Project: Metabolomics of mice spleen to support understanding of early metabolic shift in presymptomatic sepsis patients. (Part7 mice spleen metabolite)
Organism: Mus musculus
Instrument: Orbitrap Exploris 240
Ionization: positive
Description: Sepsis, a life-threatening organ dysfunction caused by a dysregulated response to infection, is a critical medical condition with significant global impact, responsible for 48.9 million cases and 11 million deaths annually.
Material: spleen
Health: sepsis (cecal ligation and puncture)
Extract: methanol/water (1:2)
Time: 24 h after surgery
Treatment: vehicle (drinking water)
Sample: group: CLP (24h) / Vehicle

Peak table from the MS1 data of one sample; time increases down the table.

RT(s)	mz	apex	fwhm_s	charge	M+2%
289	339.059	4.2e5	3	-	-
289	313.175	2.9e5	3	-	-
289	323.887	2.4e5	4	-	-
289	344.721	2.4e5	2	-	-
289	288.203	1.9e6	3	1	-
289	417.222	1.8e6	3	2	-
289	290.135	1.5e6	3	1	-
289	407.207	6.4e5	3	-	-
289	485.326	5.7e5	5	2	-
289	359.723	4.5e5	3	-	-
289	229.155	4.2e5	3	-	-
289	272.124	2.9e5	3	-	-
289	236.128	2.8e5	11	-	-
289	273.108	2.7e5	3	-	-
289	375.224	2.5e5	3	-	-
289	246.145	2.3e5	4	-	-
289	281.640	2.3e5	3	-	-
290	258.145	4.5e5	3	-	-
290	444.742	3.0e5	2	-	-
290	610.629	2.5e5	2	-	-
291	384.188	9.4e5	3	1	-
291	400.231	3.2e5	3	-	-
291	156.138	2.4e5	3	-	-
291	311.124	1.1e6	3	-	-
291	416.262	8.8e5	3	1	10
291	318.177	8.8e5	2	-	-
291	301.205	8.0e5	3	-	-
291	261.090	4.9e5	5	-	-
291	279.101	4.8e5	5	-	-
291	315.646	3.6e5	3	-	-
291	237.163	2.9e5	3	-	-
291	630.285	2.6e5	3	-	-
291	255.095	2.4e5	3	-	-
291	183.076	2.4e5	3	-	-
292	222.656	1.1e6	3	2	-
292	359.265	7.0e5	3	-	-
292	104.071	4.5e5	4	-	-
292	409.245	2.8e5	3	-	-
292	317.159	2.5e5	3	-	-
293	306.166	1.5e6	3	-	-
293	445.733	1.5e6	3	2	-
293	345.213	9.0e5	3	-	-
293	477.249	7.8e5	3	-	-
293	252.159	7.5e5	7	1	-
293	517.160	6.1e5	3	-	-
293	732.379	4.3e5	3	1	-
293	187.108	3.4e5	3	-	-
293	260.161	3.2e5	3	-	-
293	74.060	3.1e5	37	-	-
293	288.156	2.5e5	3	-	-
293	275.125	2.5e5	3	-	-
293	227.100	2.4e5	3	-	-
293	335.188	6.5e5	3	-	-
293	424.207	6.3e5	3	2	-
293	375.235	4.9e5	3	-	-
293	604.896	4.6e5	3	2	-
293	403.600	4.2e5	3	3	-
294	603.262	1.0e6	3	-	-
294	431.261	7.2e5	3	-	-
294	331.198	5.0e5	3	-	-
294	304.187	3.4e5	3	-	-
294	376.679	3.0e5	3	1	-
294	317.182	2.7e5	3	-	-
295	384.711	1.3e6	3	2	-
295	349.185	1.1e6	3	2	-
295	495.273	6.4e5	3	-	-
295	336.729	4.1e5	3	-	-
295	345.225	3.1e5	5	-	-
295	366.224	2.4e5	3	2	-
295	359.240	1.5e6	3	-	-
295	401.731	1.3e6	3	2	-
295	317.218	1.2e6	3	1	-
295	401.982	1.2e6	3	-	-
295	415.197	1.2e6	3	2	-
295	802.455	1.2e6	3	2	-
295	639.358	6.6e5	3	1	-
295	277.134	5.0e5	3	-	-
295	237.090	3.8e5	3	-	-
295	511.821	2.8e5	3	-	-
296	476.278	7.5e5	6	2	-
296	468.293	6.2e5	3	-	-
296	545.297	5.9e5	2	3	-
296	251.064	5.6e5	3	-	-
296	613.971	5.6e5	4	-	-
296	153.066	5.3e5	3	-	-
296	614.172	5.3e5	3	-	-
296	113.035	5.0e5	3	-	-
296	614.372	4.2e5	3	-	-
296	767.463	3.9e5	3	-	-
296	767.212	3.7e5	3	2	-
296	733.109	2.8e5	3	-	-
296	272.682	2.7e5	3	-	-
296	733.275	2.4e5	3	-	-
296	248.666	2.4e5	3	-	-
297	206.139	1.7e6	3	-	-
297	359.265	1.7e6	3	-	-
297	356.745	1.3e6	3	2	-
297	197.626	1.2e6	3	-	-
297	318.631	9.5e5	3	2	-
297	604.318	8.3e5	3	-	-
